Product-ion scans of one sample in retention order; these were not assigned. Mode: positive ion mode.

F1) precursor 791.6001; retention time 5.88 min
**above 30% of base peak** 81.0710	109.0982	117.0928	136.0716	278.2076	283.2073	350.2512	371.2538	381.2446	395.2570	422.9861	424.9968	429.2565	434.1306	440.8264	505.3310	607.8961	630.0941	637.0637	650.9169	773.5638	781.0014

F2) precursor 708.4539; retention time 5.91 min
**above 30% of base peak** 89.0589	153.0331	154.1709	155.0719	205.1028	241.1051	389.1987	399.2543	451.2481	453.1753	465.1582	488.3284	520.8629	603.3962	623.0276	649.3141	654.9736	661.4480	662.4588	684.0457	708.4548
**5-30%** 236.0413

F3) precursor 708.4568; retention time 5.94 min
**above 30% of base peak** 117.0172	137.0114	145.0398	185.0654	204.9628	243.1419	248.9196	355.2023	361.1335	431.1956	489.2453	519.2903	575.1579	661.4532	666.9485	680.4421	685.9915	691.3651	705.3912	706.3405	706.9092	708.4674

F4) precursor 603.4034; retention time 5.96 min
**above 30% of base peak** 603.4085
**5-30%** 188.9214	209.1848	216.8593	240.0698	297.0595	302.1693	308.1771	314.9633	341.3064	347.0311	368.9516	389.0316	414.9384	505.2810	521.1566	528.4047	561.3692	600.4622
**below 5%** 375.8872

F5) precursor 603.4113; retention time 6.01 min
**above 30% of base peak** 603.4127
**5-30%** 88.0475	185.9357	225.1096	231.1715	242.2892	251.1470	298.3022	349.1744	367.2541	401.2516	501.2000	549.3044	561.3533	582.1406	583.2487	600.3913	601.2416	601.2955	601.4291
**below 5%** 210.9827	254.1551

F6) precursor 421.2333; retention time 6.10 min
**above 30% of base peak** 421.2362
**5-30%** 146.9812	216.8895	221.0551	321.1488	361.2575	419.2836
**below 5%** 127.1457	183.0132	189.1641	203.0408	239.1951	257.0045	270.3099	359.2036	375.2609	396.9064	401.2404

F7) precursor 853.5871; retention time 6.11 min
**above 30% of base peak** 853.5911
**5-30%** 568.7278	735.4505
**below 5%** 118.0917	133.0920	147.1199	203.1087	313.1851	339.2450	386.7182	524.3772	553.3229	593.0608	611.3226	661.4024	666.9457	701.3939	791.9436	792.9762	834.9969	837.3625	849.6124

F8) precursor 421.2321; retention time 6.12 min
**above 30% of base peak** 421.2356
**5-30%** 321.1453
**below 5%** 86.0242	134.9975	146.9884	147.1207	179.0827	196.9878	203.0497	209.0416	226.9508	227.2041	239.0662	246.1162	247.0574	261.2148	265.2700	295.8872	343.8756	377.2048	381.8463	391.2180

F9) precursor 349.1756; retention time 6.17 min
**above 30% of base peak** 349.1791
**5-30%** 140.9504	156.0815	167.0097	192.0804	228.9046	237.2134	258.2388	263.1934	267.0444	267.9394	311.1316	326.7245	346.0736	347.1647	347.2749

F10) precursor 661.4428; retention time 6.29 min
**above 30% of base peak** 147.0993	213.0102	227.1955	245.1536	253.0874	291.0987	351.1548	357.9566	387.8578	421.1946	423.7369	433.2651	471.6961	530.3107	573.3466	617.6895	640.9969	642.4453	658.4718	658.9900	659.4683	659.9274

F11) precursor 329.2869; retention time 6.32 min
**above 30% of base peak** 95.0154	311.8733	327.2696
**5-30%** 77.0052	98.1030	119.0671	147.0778	147.1129	161.0969	169.1031	191.1806	202.9574	242.1041	243.1727	271.9066	292.0704	305.8674	310.0946	312.2818	327.2090	327.3143	327.3806

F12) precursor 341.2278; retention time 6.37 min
**above 30% of base peak** 341.2306
**5-30%** 98.9819	161.0893	165.0799	176.0799	222.1215	308.9393	325.2543
**below 5%** 163.0728	270.1689	277.3159	319.0666	323.2162	329.0236

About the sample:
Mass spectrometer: maXis
Study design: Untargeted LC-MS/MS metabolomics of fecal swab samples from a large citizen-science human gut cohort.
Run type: blank
Dataset: AmericanGut3K dataset
